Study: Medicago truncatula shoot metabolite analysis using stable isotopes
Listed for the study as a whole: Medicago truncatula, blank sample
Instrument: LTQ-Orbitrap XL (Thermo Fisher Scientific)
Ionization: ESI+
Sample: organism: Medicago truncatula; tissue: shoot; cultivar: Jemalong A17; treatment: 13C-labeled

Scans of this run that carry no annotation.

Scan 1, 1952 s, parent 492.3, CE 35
Mz 200.2 y 3
Mz 238.1 y 15
Mz 239.0 y 20
Mz 255.2 y 13
Mz 256.0 y 75
Mz 257.1 y 100
Mz 272.2 y 3
Mz 273.1 y 4
Mz 274.1 y 3
Mz 275.0 y 3
Mz 288.1 y 3
Mz 289.2 y 31
Mz 290.2 y 62
Mz 291.2 y 8
Mz 292.1 y 13
Mz 311.7 y 10
Mz 312.9 y 11
Mz 348.3 y 3
Mz 360.2 y 3
Mz 400.1 y 5
Mz 404.2 y 4
Mz 434.4 y 10

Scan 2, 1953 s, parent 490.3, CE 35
Mz 188.1 y 1
Mz 236.0 y 2
Mz 237.1 y 19
Mz 254.0 y 20
Mz 255.0 y 100
Mz 271.2 y 3
Mz 272.9 y 2
Mz 287.3 y 9
Mz 288.2 y 42
Mz 290.1 y 10
Mz 310.5 y 9
Mz 311.3 y 1
Mz 345.9 y 1
Mz 358.3 y 2
Mz 382.8 y 2
Mz 398.7 y 5
Mz 432.5 y 2

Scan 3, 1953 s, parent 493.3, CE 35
Mz 238.0 y 5
Mz 239.1 y 21
Mz 240.1 y 10
Mz 255.2 y 5
Mz 256.6 y 82
Mz 257.2 y 100
Mz 258.0 y 58
Mz 274.8 y 5
Mz 289.4 y 14
Mz 290.1 y 70
Mz 291.1 y 91
Mz 292.1 y 23
Mz 293.2 y 7
Mz 312.8 y 20
Mz 349.0 y 5
Mz 360.2 y 4
Mz 361.3 y 11
Mz 400.6 y 9
Mz 405.2 y 7
Mz 434.3 y 10
Mz 435.4 y 24
Mz 475.1 y 5

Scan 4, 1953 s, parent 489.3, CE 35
Mz 198.4 y 2
Mz 199.3 y 1
Mz 206.3 y 2
Mz 236.2 y 26
Mz 252.2 y 2
Mz 253.4 y 36
Mz 254.2 y 100
Mz 270.3 y 5
Mz 271.5 y 2
Mz 286.7 y 16
Mz 287.3 y 35
Mz 289.2 y 22
Mz 303.9 y 2
Mz 309.1 y 2
Mz 310.0 y 12
Mz 357.2 y 2
Mz 381.6 y 4
Mz 397.6 y 5
Mz 399.0 y 1
Mz 399.8 y 1
Mz 401.2 y 4
Mz 436.3 y 1

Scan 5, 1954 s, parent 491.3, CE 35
Mz 236.1 y 6
Mz 237.0 y 18
Mz 238.0 y 19
Mz 253.2 y 5
Mz 254.2 y 35
Mz 255.1 y 100
Mz 256.1 y 92
Mz 257.1 y 9
Mz 273.0 y 5
Mz 273.9 y 4
Mz 287.2 y 10
Mz 288.1 y 34
Mz 289.2 y 41
Mz 290.1 y 23
Mz 291.2 y 16
Mz 309.9 y 3
Mz 310.9 y 9
Mz 311.8 y 13
Mz 364.9 y 4
Mz 398.6 y 6
Mz 399.6 y 7
Mz 403.2 y 4

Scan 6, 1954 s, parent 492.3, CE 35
Mz 237.1 y 2
Mz 238.1 y 11
Mz 239.1 y 20
Mz 256.0 y 73
Mz 257.1 y 100
Mz 273.3 y 6
Mz 274.3 y 4
Mz 288.1 y 3
Mz 289.2 y 23
Mz 290.2 y 65
Mz 291.3 y 10
Mz 292.2 y 16
Mz 311.3 y 3
Mz 312.0 y 9
Mz 313.0 y 9
Mz 360.2 y 4
Mz 384.9 y 2
Mz 400.1 y 4
Mz 400.9 y 3
Mz 404.2 y 4
Mz 434.4 y 9
Mz 474.0 y 2

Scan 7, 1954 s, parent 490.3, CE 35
Mz 149.8 y 2
Mz 162.3 y 1
Mz 235.6 y 2
Mz 237.1 y 17
Mz 253.0 y 4
Mz 254.0 y 18
Mz 255.1 y 100
Mz 271.2 y 3
Mz 272.9 y 2
Mz 287.3 y 7
Mz 288.2 y 43
Mz 289.7 y 11
Mz 290.3 y 8
Mz 305.4 y 1
Mz 310.7 y 10
Mz 329.0 y 4
Mz 345.8 y 2
Mz 365.1 y 2
Mz 382.9 y 2
Mz 402.1 y 9
Mz 454.2 y 3
Mz 472.0 y 2

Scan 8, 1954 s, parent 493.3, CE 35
Mz 238.2 y 4
Mz 239.1 y 18
Mz 240.0 y 10
Mz 255.0 y 5
Mz 256.1 y 22
Mz 257.1 y 100
Mz 258.1 y 38
Mz 274.8 y 4
Mz 289.3 y 7
Mz 290.1 y 50
Mz 291.1 y 61
Mz 292.1 y 14
Mz 293.1 y 6
Mz 312.3 y 4
Mz 313.1 y 8
Mz 360.2 y 4
Mz 361.3 y 8
Mz 400.1 y 4
Mz 400.9 y 5
Mz 405.2 y 5
Mz 434.3 y 6
Mz 435.4 y 24

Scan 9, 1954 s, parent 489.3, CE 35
Mz 164.2 y 2
Mz 187.1 y 4
Mz 200.4 y 3
Mz 218.3 y 3
Mz 234.8 y 2
Mz 235.9 y 13
Mz 252.9 y 17
Mz 254.1 y 100
Mz 269.8 y 3
Mz 271.8 y 2
Mz 285.9 y 2
Mz 287.3 y 42
Mz 288.1 y 2
Mz 289.2 y 27
Mz 309.8 y 14
Mz 322.2 y 5
Mz 339.3 y 2
Mz 357.2 y 3
Mz 397.2 y 4
Mz 398.0 y 2
Mz 401.2 y 3
Mz 471.7 y 3

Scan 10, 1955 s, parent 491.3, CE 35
Mz 237.1 y 13
Mz 238.1 y 15
Mz 239.0 y 4
Mz 253.3 y 3
Mz 254.2 y 30
Mz 255.1 y 100
Mz 256.0 y 94
Mz 257.2 y 15
Mz 272.1 y 4
Mz 272.9 y 6
Mz 273.9 y 5
Mz 287.1 y 6
Mz 288.1 y 27
Mz 289.1 y 47
Mz 290.1 y 21
Mz 291.2 y 10
Mz 309.8 y 3
Mz 310.8 y 13
Mz 311.9 y 8
Mz 398.1 y 3
Mz 399.7 y 5
Mz 473.2 y 2

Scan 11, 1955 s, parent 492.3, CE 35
Mz 236.9 y 3
Mz 238.1 y 14
Mz 239.1 y 23
Mz 255.5 y 37
Mz 256.2 y 96
Mz 257.2 y 100
Mz 272.0 y 3
Mz 273.2 y 6
Mz 273.9 y 4
Mz 288.2 y 6
Mz 289.2 y 35
Mz 290.1 y 62
Mz 291.2 y 12
Mz 292.1 y 13
Mz 311.8 y 7
Mz 312.8 y 9
Mz 329.7 y 4
Mz 360.2 y 4
Mz 399.8 y 6
Mz 400.6 y 4
Mz 403.2 y 3
Mz 434.2 y 15

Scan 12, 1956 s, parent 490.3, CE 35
Mz 200.8 y 3
Mz 235.4 y 5
Mz 236.2 y 3
Mz 237.1 y 17
Mz 253.5 y 9
Mz 254.4 y 45
Mz 255.1 y 100
Mz 271.0 y 3
Mz 272.7 y 3
Mz 287.3 y 11
Mz 288.2 y 38
Mz 289.2 y 5
Mz 290.2 y 15
Mz 305.1 y 3
Mz 310.0 y 3
Mz 311.0 y 8
Mz 347.2 y 2
Mz 398.2 y 4
Mz 399.1 y 4
Mz 401.6 y 4
Mz 402.5 y 2
Mz 472.6 y 2

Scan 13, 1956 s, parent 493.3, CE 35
Mz 238.4 y 9
Mz 239.1 y 18
Mz 240.1 y 8
Mz 255.0 y 4
Mz 256.2 y 29
Mz 257.1 y 100
Mz 258.1 y 41
Mz 274.9 y 7
Mz 289.1 y 4
Mz 290.1 y 48
Mz 291.2 y 56
Mz 292.2 y 14
Mz 293.2 y 6
Mz 312.8 y 9
Mz 313.9 y 3
Mz 360.2 y 3
Mz 361.3 y 8
Mz 400.7 y 7
Mz 404.2 y 5
Mz 405.2 y 5
Mz 434.3 y 6
Mz 435.4 y 23

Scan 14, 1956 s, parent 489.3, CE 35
Mz 218.1 y 1
Mz 235.6 y 5
Mz 236.2 y 11
Mz 252.4 y 3
Mz 253.9 y 100
Mz 271.6 y 2
Mz 286.1 y 2
Mz 287.2 y 25
Mz 289.2 y 10
Mz 309.4 y 2
Mz 310.0 y 6
Mz 363.3 y 1
Mz 397.5 y 2
Mz 401.2 y 1
Mz 411.2 y 2
Mz 431.2 y 1
Mz 470.7 y 2

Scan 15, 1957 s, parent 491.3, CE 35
Mz 236.2 y 6
Mz 237.1 y 14
Mz 238.1 y 15
Mz 254.0 y 29
Mz 255.0 y 100
Mz 256.0 y 91
Mz 257.1 y 9
Mz 272.4 y 6
Mz 273.0 y 3
Mz 273.8 y 4
Mz 287.2 y 7
Mz 288.2 y 31
Mz 289.2 y 36
Mz 290.1 y 16
Mz 291.1 y 12
Mz 310.0 y 5
Mz 310.8 y 9
Mz 311.9 y 10
Mz 398.2 y 4
Mz 398.9 y 4
Mz 399.7 y 4
Mz 401.2 y 3

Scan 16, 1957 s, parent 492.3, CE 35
Mz 237.9 y 18
Mz 239.0 y 19
Mz 255.1 y 17
Mz 256.0 y 99
Mz 257.1 y 100
Mz 272.2 y 3
Mz 273.9 y 5
Mz 274.9 y 3
Mz 288.2 y 3
Mz 289.2 y 41
Mz 290.2 y 57
Mz 291.1 y 15
Mz 292.3 y 11
Mz 311.3 y 3
Mz 311.9 y 12
Mz 312.8 y 5
Mz 329.7 y 3
Mz 399.9 y 6
Mz 400.8 y 5
Mz 404.3 y 4
Mz 433.5 y 3
Mz 434.4 y 8

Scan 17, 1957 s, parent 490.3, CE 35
Mz 200.6 y 2
Mz 235.9 y 3
Mz 237.0 y 21
Mz 253.2 y 5
Mz 254.0 y 24
Mz 255.1 y 100
Mz 271.2 y 4
Mz 272.3 y 2
Mz 273.1 y 2
Mz 287.0 y 6
Mz 288.1 y 44
Mz 289.3 y 3
Mz 290.2 y 16
Mz 305.3 y 1
Mz 309.9 y 2
Mz 310.9 y 10
Mz 322.0 y 1
Mz 346.9 y 2
Mz 398.1 y 4
Mz 398.8 y 2
Mz 400.2 y 1
Mz 445.3 y 1

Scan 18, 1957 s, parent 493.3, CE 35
Mz 238.0 y 3
Mz 239.1 y 19
Mz 240.1 y 6
Mz 255.3 y 4
Mz 256.2 y 32
Mz 257.1 y 100
Mz 258.1 y 32
Mz 274.5 y 8
Mz 289.4 y 13
Mz 290.2 y 46
Mz 291.1 y 59
Mz 292.2 y 12
Mz 293.3 y 4
Mz 312.9 y 9
Mz 313.9 y 3
Mz 360.2 y 5
Mz 361.2 y 9
Mz 400.5 y 5
Mz 404.2 y 6
Mz 405.3 y 5
Mz 434.4 y 8
Mz 435.4 y 21

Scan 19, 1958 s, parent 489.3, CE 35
Mz 197.4 y 1
Mz 218.1 y 3
Mz 235.9 y 27
Mz 251.9 y 2
Mz 253.1 y 18
Mz 254.1 y 100
Mz 270.6 y 2
Mz 287.1 y 44
Mz 288.2 y 2
Mz 289.3 y 14
Mz 309.6 y 5
Mz 328.2 y 4
Mz 344.8 y 2
Mz 387.4 y 2
Mz 397.9 y 4
Mz 399.1 y 1
Mz 401.0 y 1
Mz 426.4 y 3
Mz 444.3 y 3
Mz 457.5 y 1
Mz 470.9 y 5
Mz 471.6 y 5

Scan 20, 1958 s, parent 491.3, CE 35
Mz 235.9 y 6
Mz 237.1 y 13
Mz 238.0 y 22
Mz 239.1 y 4
Mz 252.9 y 4
Mz 254.2 y 31
Mz 255.0 y 97
Mz 256.0 y 100
Mz 257.0 y 16
Mz 272.4 y 5
Mz 273.8 y 4
Mz 287.2 y 6
Mz 288.1 y 32
Mz 289.1 y 48
Mz 290.1 y 22
Mz 291.2 y 14
Mz 310.3 y 5
Mz 311.1 y 8
Mz 311.9 y 9
Mz 328.3 y 4
Mz 398.7 y 7
Mz 399.9 y 4

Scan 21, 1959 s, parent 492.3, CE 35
Mz 200.8 y 4
Mz 238.1 y 16
Mz 239.1 y 25
Mz 255.5 y 35
Mz 256.2 y 96
Mz 257.2 y 100
Mz 273.3 y 8
Mz 275.0 y 4
Mz 288.4 y 8
Mz 289.2 y 36
Mz 290.1 y 66
Mz 291.3 y 6
Mz 292.1 y 20
Mz 311.8 y 9
Mz 312.9 y 10
Mz 329.9 y 3
Mz 360.3 y 3
Mz 399.6 y 7
Mz 400.7 y 5
Mz 403.5 y 3
Mz 404.3 y 3
Mz 434.5 y 12

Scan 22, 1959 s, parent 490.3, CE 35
Mz 219.1 y 3
Mz 235.9 y 3
Mz 237.1 y 30
Mz 253.5 y 13
Mz 254.5 y 62
Mz 255.2 y 100
Mz 272.3 y 3
Mz 273.1 y 3
Mz 287.1 y 10
Mz 288.1 y 51
Mz 289.2 y 5
Mz 290.2 y 19
Mz 309.9 y 6
Mz 310.9 y 9
Mz 358.2 y 4
Mz 387.4 y 2
Mz 397.6 y 3
Mz 398.8 y 6
Mz 402.1 y 4
Mz 426.8 y 2
Mz 445.3 y 6
Mz 482.0 y 2

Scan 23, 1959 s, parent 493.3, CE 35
Mz 171.1 y 4
Mz 238.2 y 4
Mz 239.1 y 14
Mz 240.1 y 13
Mz 256.2 y 24
Mz 257.1 y 77
Mz 258.0 y 80
Mz 273.4 y 4
Mz 274.3 y 4
Mz 289.5 y 9
Mz 290.1 y 38
Mz 291.1 y 100
Mz 292.3 y 10
Mz 293.2 y 14
Mz 312.7 y 9
Mz 313.9 y 6
Mz 360.0 y 4
Mz 361.2 y 12
Mz 401.7 y 5
Mz 405.3 y 11
Mz 435.3 y 36
Mz 448.3 y 4

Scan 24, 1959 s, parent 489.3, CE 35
Mz 235.9 y 26
Mz 252.4 y 5
Mz 253.5 y 38
Mz 254.2 y 100
Mz 255.5 y 2
Mz 269.8 y 6
Mz 271.3 y 3
Mz 287.1 y 42
Mz 289.0 y 18
Mz 309.8 y 8
Mz 342.1 y 4
Mz 346.2 y 3
Mz 357.3 y 2
Mz 364.2 y 2
Mz 367.7 y 2
Mz 426.1 y 3
Mz 444.3 y 2
Mz 445.4 y 2
Mz 453.5 y 2
Mz 470.9 y 2
Mz 471.5 y 9
Mz 475.5 y 2

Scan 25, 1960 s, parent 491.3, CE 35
Mz 236.3 y 5
Mz 237.1 y 13
Mz 238.1 y 15
Mz 239.1 y 4
Mz 253.4 y 5
Mz 254.3 y 32
Mz 255.2 y 95
Mz 256.1 y 100
Mz 257.1 y 18
Mz 272.9 y 6
Mz 273.9 y 4
Mz 287.1 y 6
Mz 288.1 y 31
Mz 289.1 y 41
Mz 290.1 y 25
Mz 291.1 y 12
Mz 310.2 y 8
Mz 311.2 y 11
Mz 312.1 y 6
Mz 398.2 y 5
Mz 399.1 y 5
Mz 472.7 y 7

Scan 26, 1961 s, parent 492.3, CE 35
Mz 171.2 y 4
Mz 237.5 y 5
Mz 238.2 y 13
Mz 239.1 y 19
Mz 255.6 y 30
Mz 256.3 y 73
Mz 257.1 y 100
Mz 273.1 y 7
Mz 274.0 y 6
Mz 289.2 y 31
Mz 290.1 y 64
Mz 291.1 y 10
Mz 292.3 y 17
Mz 311.8 y 11
Mz 312.8 y 13
Mz 345.1 y 3
Mz 400.7 y 6
Mz 403.1 y 3
Mz 404.1 y 5
Mz 433.3 y 4
Mz 434.4 y 13
Mz 447.4 y 5

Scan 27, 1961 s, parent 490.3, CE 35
Mz 200.6 y 3
Mz 236.4 y 8
Mz 237.1 y 20
Mz 253.4 y 10
Mz 254.2 y 30
Mz 255.1 y 100
Mz 257.1 y 3
Mz 272.4 y 3
Mz 287.1 y 10
Mz 288.1 y 39
Mz 289.0 y 3
Mz 290.1 y 18
Mz 310.3 y 4
Mz 311.1 y 6
Mz 329.0 y 3
Mz 343.0 y 3
Mz 358.3 y 3
Mz 398.2 y 5
Mz 402.3 y 3
Mz 427.2 y 4
Mz 445.3 y 3
Mz 472.4 y 4

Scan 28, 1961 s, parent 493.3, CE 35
Mz 171.3 y 6
Mz 239.1 y 12
Mz 240.2 y 13
Mz 256.2 y 18
Mz 257.1 y 56
Mz 258.1 y 73
Mz 274.1 y 5
Mz 275.9 y 5
Mz 290.1 y 33
Mz 291.1 y 100
Mz 292.2 y 7
Mz 293.2 y 12
Mz 313.1 y 11
Mz 314.1 y 7
Mz 361.3 y 10
Mz 404.8 y 7
Mz 405.4 y 11
Mz 435.3 y 39
Mz 447.3 y 5
Mz 448.3 y 14
Mz 449.3 y 8
Mz 475.4 y 6

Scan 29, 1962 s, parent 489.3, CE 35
Mz 235.2 y 7
Mz 236.1 y 22
Mz 252.4 y 4
Mz 253.0 y 20
Mz 254.1 y 100
Mz 255.4 y 3
Mz 256.1 y 9
Mz 271.9 y 6
Mz 286.4 y 11
Mz 287.2 y 31
Mz 289.1 y 19
Mz 309.7 y 13
Mz 342.0 y 4
Mz 358.3 y 6
Mz 382.3 y 3
Mz 397.0 y 5
Mz 397.8 y 4
Mz 424.9 y 3
Mz 443.2 y 4
Mz 470.5 y 5
Mz 471.3 y 14
Mz 472.1 y 3

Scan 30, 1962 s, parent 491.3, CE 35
Mz 237.1 y 13
Mz 238.0 y 17
Mz 253.3 y 6
Mz 254.3 y 32
Mz 255.1 y 100
Mz 256.0 y 98
Mz 257.0 y 19
Mz 271.9 y 8
Mz 273.0 y 5
Mz 287.0 y 8
Mz 288.2 y 28
Mz 289.1 y 43
Mz 290.2 y 29
Mz 291.2 y 16
Mz 310.9 y 14
Mz 311.9 y 11
Mz 358.2 y 5
Mz 360.3 y 5
Mz 399.0 y 7
Mz 447.2 y 6
Mz 472.5 y 8
Mz 473.3 y 11

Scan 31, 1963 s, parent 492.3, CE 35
Mz 171.2 y 5
Mz 238.0 y 13
Mz 239.0 y 19
Mz 255.0 y 10
Mz 256.0 y 81
Mz 257.0 y 100
Mz 273.1 y 4
Mz 274.2 y 5
Mz 289.1 y 28
Mz 290.2 y 54
Mz 291.1 y 10
Mz 292.1 y 10
Mz 311.9 y 9
Mz 312.9 y 8
Mz 360.2 y 7
Mz 399.7 y 5
Mz 400.6 y 5
Mz 404.4 y 8
Mz 434.2 y 13
Mz 446.4 y 8
Mz 447.3 y 11
Mz 474.4 y 6

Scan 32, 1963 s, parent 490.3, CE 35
Mz 235.8 y 5
Mz 237.0 y 13
Mz 239.1 y 4
Mz 253.2 y 5
Mz 254.2 y 27
Mz 255.1 y 100
Mz 256.3 y 4
Mz 257.2 y 5
Mz 272.2 y 4
Mz 273.1 y 4
Mz 287.4 y 10
Mz 288.1 y 30
Mz 290.2 y 18
Mz 309.9 y 4
Mz 310.9 y 7
Mz 343.1 y 5
Mz 358.2 y 4
Mz 359.3 y 10
Mz 398.8 y 4
Mz 427.0 y 4
Mz 471.7 y 4
Mz 472.5 y 9

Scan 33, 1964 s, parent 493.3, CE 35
Mz 171.3 y 10
Mz 239.0 y 12
Mz 240.0 y 17
Mz 257.0 y 49
Mz 258.1 y 92
Mz 290.1 y 17
Mz 291.2 y 100
Mz 292.2 y 7
Mz 293.2 y 15
Mz 313.1 y 4
Mz 313.9 y 5
Mz 360.4 y 8
Mz 361.3 y 25
Mz 362.2 y 9
Mz 387.4 y 4
Mz 401.8 y 4
Mz 405.3 y 20
Mz 435.3 y 40
Mz 447.4 y 6
Mz 448.4 y 30
Mz 449.5 y 18
Mz 475.3 y 11

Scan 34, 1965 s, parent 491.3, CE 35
Mz 237.2 y 7
Mz 238.1 y 17
Mz 240.0 y 4
Mz 254.8 y 32
Mz 256.1 y 100
Mz 258.2 y 7
Mz 272.1 y 6
Mz 273.3 y 9
Mz 274.2 y 6
Mz 288.1 y 7
Mz 289.2 y 35
Mz 291.3 y 17
Mz 311.3 y 5
Mz 312.0 y 7
Mz 359.3 y 14
Mz 360.2 y 23
Mz 383.5 y 5
Mz 433.3 y 4
Mz 445.7 y 7
Mz 446.5 y 5
Mz 447.4 y 7
Mz 473.4 y 8

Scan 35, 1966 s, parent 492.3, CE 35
Mz 171.2 y 9
Mz 238.2 y 8
Mz 239.1 y 18
Mz 256.1 y 29
Mz 257.1 y 100
Mz 273.3 y 5
Mz 274.0 y 5
Mz 289.1 y 14
Mz 290.1 y 46
Mz 291.2 y 5
Mz 292.2 y 23
Mz 312.8 y 8
Mz 359.5 y 5
Mz 360.2 y 14
Mz 361.2 y 9
Mz 404.4 y 8
Mz 429.2 y 9
Mz 434.4 y 19
Mz 447.3 y 19
Mz 448.3 y 12
Mz 473.8 y 8
Mz 474.5 y 8

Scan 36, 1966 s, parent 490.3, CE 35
Mz 217.0 y 7
Mz 236.9 y 24
Mz 239.0 y 18
Mz 254.0 y 19
Mz 255.1 y 100
Mz 256.0 y 8
Mz 257.0 y 23
Mz 272.2 y 8
Mz 273.1 y 18
Mz 287.0 y 7
Mz 288.1 y 34
Mz 290.1 y 14
Mz 310.8 y 14
Mz 358.1 y 31
Mz 359.0 y 67
Mz 382.9 y 6
Mz 402.4 y 7
Mz 416.5 y 6
Mz 427.1 y 12
Mz 445.3 y 9
Mz 472.4 y 16
Mz 473.2 y 5

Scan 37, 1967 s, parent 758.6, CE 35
Mz 413.3 y 6
Mz 469.3 y 9
Mz 496.4 y 7
Mz 502.0 y 9
Mz 536.1 y 7
Mz 599.4 y 20
Mz 601.8 y 6
Mz 657.9 y 6
Mz 663.1 y 6
Mz 685.7 y 7
Mz 695.2 y 6
Mz 696.4 y 7
Mz 711.7 y 20
Mz 712.6 y 11
Mz 713.4 y 100
Mz 714.4 y 88
Mz 715.5 y 19
Mz 738.1 y 8
Mz 739.0 y 18
Mz 739.6 y 15
Mz 740.4 y 8
Mz 741.3 y 13

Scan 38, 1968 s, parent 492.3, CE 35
Mz 171.1 y 16
Mz 239.0 y 32
Mz 256.2 y 47
Mz 257.0 y 100
Mz 273.3 y 7
Mz 274.2 y 8
Mz 289.6 y 26
Mz 290.3 y 52
Mz 292.2 y 18
Mz 293.2 y 10
Mz 312.6 y 18
Mz 359.2 y 8
Mz 360.4 y 63
Mz 361.3 y 36
Mz 400.4 y 13
Mz 404.2 y 11
Mz 411.3 y 7
Mz 428.9 y 15
Mz 434.4 y 35
Mz 447.3 y 30
Mz 448.4 y 33
Mz 474.4 y 18

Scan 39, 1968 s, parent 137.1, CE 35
Mz 81.0 y 4
Mz 90.0 y 100
Mz 91.1 y 4
Mz 95.1 y 7
Mz 109.1 y 3
Mz 118.9 y 5
Mz 119.9 y 7

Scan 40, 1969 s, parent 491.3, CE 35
Mz 199.1 y 10
Mz 238.0 y 20
Mz 240.2 y 22
Mz 255.3 y 28
Mz 256.1 y 87
Mz 257.1 y 13
Mz 258.2 y 29
Mz 273.0 y 7
Mz 274.0 y 26
Mz 288.2 y 7
Mz 289.1 y 36
Mz 291.1 y 15
Mz 311.6 y 9
Mz 358.6 y 7
Mz 359.4 y 50
Mz 360.1 y 100
Mz 400.6 y 9
Mz 403.2 y 7
Mz 433.4 y 16
Mz 446.1 y 19
Mz 447.4 y 7
Mz 473.2 y 19

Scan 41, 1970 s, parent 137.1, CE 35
Mz 81.0 y 4
Mz 90.0 y 100
Mz 91.0 y 4
Mz 94.9 y 9
Mz 109.1 y 3
Mz 116.3 y 1
Mz 118.9 y 4
Mz 120.0 y 7

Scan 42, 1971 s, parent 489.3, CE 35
Mz 149.0 y 5
Mz 197.1 y 6
Mz 235.9 y 6
Mz 238.2 y 22
Mz 253.2 y 7
Mz 254.0 y 20
Mz 255.4 y 21
Mz 256.2 y 17
Mz 271.3 y 6
Mz 272.0 y 19
Mz 273.6 y 4
Mz 287.1 y 7
Mz 289.1 y 6
Mz 322.3 y 7
Mz 357.4 y 35
Mz 358.3 y 100
Mz 425.2 y 4
Mz 443.2 y 7
Mz 444.3 y 8
Mz 453.3 y 7
Mz 471.2 y 32
Mz 472.1 y 5

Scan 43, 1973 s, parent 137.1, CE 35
Mz 81.1 y 4
Mz 90.0 y 100
Mz 91.0 y 3
Mz 95.0 y 7
Mz 109.1 y 3
Mz 116.3 y 1
Mz 118.9 y 4
Mz 120.0 y 7

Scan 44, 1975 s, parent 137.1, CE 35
Mz 81.0 y 4
Mz 90.0 y 100
Mz 91.0 y 3
Mz 95.0 y 8
Mz 109.1 y 3
Mz 118.9 y 4
Mz 120.0 y 7

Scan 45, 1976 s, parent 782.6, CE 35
Mz 483.9 y 14
Mz 499.4 y 7
Mz 502.5 y 43
Mz 510.6 y 7
Mz 575.6 y 7
Mz 596.0 y 12
Mz 599.6 y 11
Mz 619.0 y 8
Mz 627.3 y 14
Mz 644.1 y 7
Mz 667.5 y 10
Mz 676.1 y 7
Mz 697.6 y 12
Mz 719.5 y 20
Mz 723.2 y 100
Mz 736.0 y 8
Mz 737.1 y 27
Mz 737.9 y 19
Mz 750.6 y 14
Mz 752.0 y 12
Mz 764.2 y 41
Mz 765.2 y 10

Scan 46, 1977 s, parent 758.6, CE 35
Mz 351.3 y 13
Mz 475.2 y 11
Mz 478.5 y 27
Mz 496.5 y 21
Mz 497.5 y 21
Mz 502.7 y 24
Mz 549.1 y 13
Mz 557.5 y 15
Mz 581.4 y 15
Mz 589.2 y 16
Mz 590.1 y 11
Mz 597.9 y 13
Mz 608.2 y 17
Mz 612.0 y 34
Mz 616.3 y 13
Mz 673.4 y 17
Mz 692.8 y 12
Mz 713.5 y 18
Mz 714.6 y 100
Mz 715.8 y 17
Mz 740.4 y 21
Mz 741.5 y 50

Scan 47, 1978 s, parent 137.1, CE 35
Mz 81.1 y 5
Mz 90.0 y 100
Mz 91.1 y 3
Mz 95.1 y 8
Mz 109.2 y 3
Mz 118.9 y 4
Mz 120.1 y 6

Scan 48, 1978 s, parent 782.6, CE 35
Mz 385.7 y 9
Mz 401.0 y 12
Mz 502.4 y 18
Mz 510.5 y 14
Mz 599.7 y 9
Mz 633.1 y 12
Mz 693.6 y 18
Mz 705.2 y 13
Mz 715.5 y 10
Mz 721.9 y 23
Mz 723.6 y 100
Mz 726.8 y 20
Mz 728.3 y 40
Mz 736.8 y 9
Mz 737.5 y 14
Mz 738.5 y 20
Mz 739.3 y 9
Mz 740.6 y 14
Mz 747.2 y 19
Mz 754.2 y 14
Mz 764.3 y 59
Mz 766.4 y 20

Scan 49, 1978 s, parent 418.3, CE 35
Mz 161.2 y 1
Mz 216.3 y 1
Mz 225.3 y 1
Mz 243.4 y 1
Mz 261.5 y 1
Mz 270.3 y 1
Mz 279.4 y 1
Mz 314.5 y 1
Mz 337.3 y 52
Mz 338.5 y 1
Mz 354.7 y 18
Mz 355.4 y 100
Mz 372.2 y 1
Mz 373.2 y 11
Mz 377.5 y 3
Mz 383.1 y 1
Mz 387.4 y 1
Mz 400.2 y 5
Mz 409.4 y 2

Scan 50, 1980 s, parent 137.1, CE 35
Mz 81.1 y 3
Mz 90.0 y 100
Mz 91.0 y 3
Mz 95.1 y 7
Mz 109.1 y 2
Mz 118.9 y 4
Mz 120.0 y 7

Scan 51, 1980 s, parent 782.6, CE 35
Mz 464.4 y 13
Mz 466.8 y 22
Mz 512.0 y 17
Mz 520.4 y 21
Mz 525.2 y 12
Mz 526.8 y 10
Mz 532.1 y 12
Mz 557.1 y 9
Mz 596.9 y 7
Mz 599.5 y 17
Mz 615.8 y 26
Mz 641.0 y 8
Mz 644.1 y 11
Mz 718.5 y 20
Mz 722.4 y 48
Mz 723.6 y 100
Mz 737.5 y 18
Mz 738.6 y 15
Mz 743.7 y 10
Mz 764.0 y 8
Mz 764.7 y 10
Mz 779.9 y 12

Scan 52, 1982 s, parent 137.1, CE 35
Mz 81.1 y 4
Mz 90.0 y 100
Mz 91.1 y 4
Mz 95.0 y 7
Mz 109.1 y 2
Mz 118.9 y 4
Mz 120.0 y 5

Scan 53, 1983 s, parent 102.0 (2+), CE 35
Mz 59.9 y 100
Mz 61.1 y 2
Mz 81.8 y 66
Mz 82.5 y 3
Mz 85.0 y 2
Mz 86.0 y 7
Mz 90.7 y 41
Mz 91.5 y 1
Mz 99.7 y 3
Mz 111.1 y 1
Mz 122.9 y 1

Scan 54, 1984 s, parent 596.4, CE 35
Mz 205.2 y 7
Mz 207.0 y 6
Mz 238.2 y 37
Mz 239.2 y 54
Mz 256.2 y 10
Mz 257.1 y 39
Mz 290.2 y 10
Mz 305.1 y 6
Mz 310.2 y 43
Mz 311.2 y 100
Mz 326.3 y 17
Mz 327.2 y 40
Mz 328.9 y 19
Mz 343.8 y 10
Mz 345.0 y 57
Mz 361.9 y 11
Mz 363.1 y 32
Mz 425.5 y 8
Mz 550.6 y 14
Mz 560.2 y 9
Mz 577.6 y 26
Mz 578.7 y 97

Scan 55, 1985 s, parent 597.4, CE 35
Mz 239.1 y 35
Mz 240.1 y 38
Mz 257.1 y 27
Mz 257.9 y 34
Mz 291.2 y 34
Mz 305.9 y 31
Mz 307.3 y 11
Mz 310.9 y 41
Mz 312.0 y 100
Mz 321.1 y 11
Mz 327.2 y 18
Mz 328.2 y 27
Mz 329.9 y 16
Mz 344.5 y 15
Mz 346.1 y 53
Mz 363.0 y 27
Mz 364.0 y 22
Mz 435.3 y 12
Mz 577.9 y 12
Mz 579.0 y 59
Mz 579.7 y 95
Mz 580.3 y 17

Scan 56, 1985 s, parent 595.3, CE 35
Mz 237.2 y 14
Mz 238.1 y 59
Mz 255.9 y 37
Mz 309.3 y 27
Mz 310.1 y 85
Mz 325.7 y 22
Mz 326.3 y 34
Mz 327.3 y 6
Mz 327.9 y 21
Mz 343.8 y 52
Mz 344.5 y 5
Mz 361.9 y 31
Mz 399.9 y 5
Mz 491.3 y 8
Mz 500.4 y 7
Mz 503.6 y 7
Mz 549.0 y 19
Mz 550.3 y 7
Mz 558.6 y 8
Mz 560.2 y 7
Mz 576.4 y 22
Mz 577.6 y 100

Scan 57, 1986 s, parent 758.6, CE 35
Mz 435.4 y 14
Mz 453.3 y 16
Mz 478.3 y 37
Mz 496.3 y 62
Mz 499.1 y 13
Mz 502.8 y 65
Mz 503.6 y 21
Mz 520.3 y 12
Mz 574.5 y 12
Mz 601.4 y 13
Mz 631.8 y 11
Mz 657.6 y 11
Mz 661.6 y 24
Mz 696.4 y 32
Mz 699.3 y 17
Mz 700.2 y 12
Mz 714.3 y 27
Mz 715.0 y 15
Mz 715.6 y 19
Mz 722.7 y 13
Mz 740.4 y 23
Mz 741.3 y 100

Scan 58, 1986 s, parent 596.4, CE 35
Mz 237.5 y 24
Mz 238.1 y 52
Mz 239.2 y 49
Mz 255.2 y 13
Mz 256.1 y 49
Mz 257.1 y 26
Mz 309.3 y 17
Mz 310.2 y 100
Mz 311.1 y 87
Mz 326.3 y 43
Mz 327.2 y 39
Mz 327.9 y 23
Mz 328.9 y 14
Mz 344.0 y 51
Mz 345.0 y 38
Mz 360.8 y 8
Mz 361.9 y 50
Mz 363.0 y 38
Mz 399.6 y 9
Mz 576.9 y 34
Mz 577.8 y 64
Mz 578.8 y 33

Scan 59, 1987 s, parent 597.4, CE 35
Mz 239.0 y 50
Mz 240.1 y 50
Mz 257.1 y 36
Mz 258.1 y 38
Mz 291.3 y 26
Mz 306.0 y 42
Mz 311.1 y 84
Mz 312.1 y 76
Mz 321.1 y 28
Mz 322.8 y 18
Mz 327.1 y 38
Mz 328.3 y 51
Mz 329.2 y 22
Mz 345.0 y 44
Mz 346.2 y 40
Mz 363.0 y 48
Mz 364.1 y 47
Mz 493.2 y 19
Mz 561.6 y 30
Mz 578.3 y 97
Mz 579.0 y 62
Mz 579.7 y 100

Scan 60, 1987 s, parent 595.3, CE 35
Mz 207.1 y 6
Mz 237.2 y 21
Mz 238.2 y 54
Mz 255.8 y 46
Mz 304.3 y 5
Mz 309.1 y 17
Mz 310.2 y 80
Mz 326.1 y 43
Mz 327.8 y 9
Mz 343.3 y 14
Mz 344.0 y 31
Mz 361.1 y 12
Mz 362.0 y 40
Mz 433.5 y 7
Mz 472.6 y 4
Mz 489.9 y 7
Mz 495.3 y 5
Mz 532.4 y 5
Mz 545.7 y 5
Mz 549.8 y 8
Mz 576.3 y 21
Mz 577.6 y 100

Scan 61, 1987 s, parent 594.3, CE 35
Mz 204.4 y 11
Mz 236.5 y 15
Mz 237.1 y 37
Mz 254.1 y 13
Mz 255.1 y 26
Mz 303.1 y 21
Mz 309.2 y 68
Mz 325.4 y 26
Mz 326.8 y 8
Mz 336.6 y 9
Mz 343.0 y 46
Mz 345.3 y 11
Mz 360.9 y 25
Mz 392.2 y 11
Mz 432.3 y 16
Mz 446.7 y 10
Mz 447.5 y 18
Mz 510.1 y 11
Mz 549.3 y 23
Mz 559.1 y 14
Mz 576.4 y 100
Mz 577.1 y 57

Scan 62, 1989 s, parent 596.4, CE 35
Mz 237.3 y 17
Mz 238.1 y 61
Mz 239.2 y 45
Mz 254.9 y 12
Mz 256.0 y 49
Mz 257.1 y 30
Mz 309.3 y 19
Mz 310.2 y 96
Mz 311.2 y 76
Mz 326.2 y 38
Mz 327.2 y 37
Mz 328.0 y 28
Mz 329.0 y 13
Mz 343.3 y 13
Mz 344.1 y 38
Mz 345.0 y 36
Mz 362.0 y 43
Mz 363.0 y 29
Mz 560.0 y 6
Mz 561.0 y 7
Mz 577.5 y 100
Mz 578.8 y 31

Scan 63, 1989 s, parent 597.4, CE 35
Mz 239.1 y 55
Mz 240.1 y 35
Mz 257.0 y 19
Mz 258.1 y 26
Mz 291.0 y 40
Mz 305.1 y 19
Mz 306.1 y 26
Mz 311.0 y 80
Mz 312.2 y 88
Mz 320.0 y 12
Mz 321.2 y 39
Mz 327.2 y 32
Mz 328.2 y 25
Mz 329.1 y 20
Mz 345.1 y 37
Mz 346.1 y 21
Mz 362.2 y 13
Mz 363.1 y 30
Mz 363.9 y 27
Mz 377.2 y 13
Mz 578.6 y 100
Mz 579.7 y 87
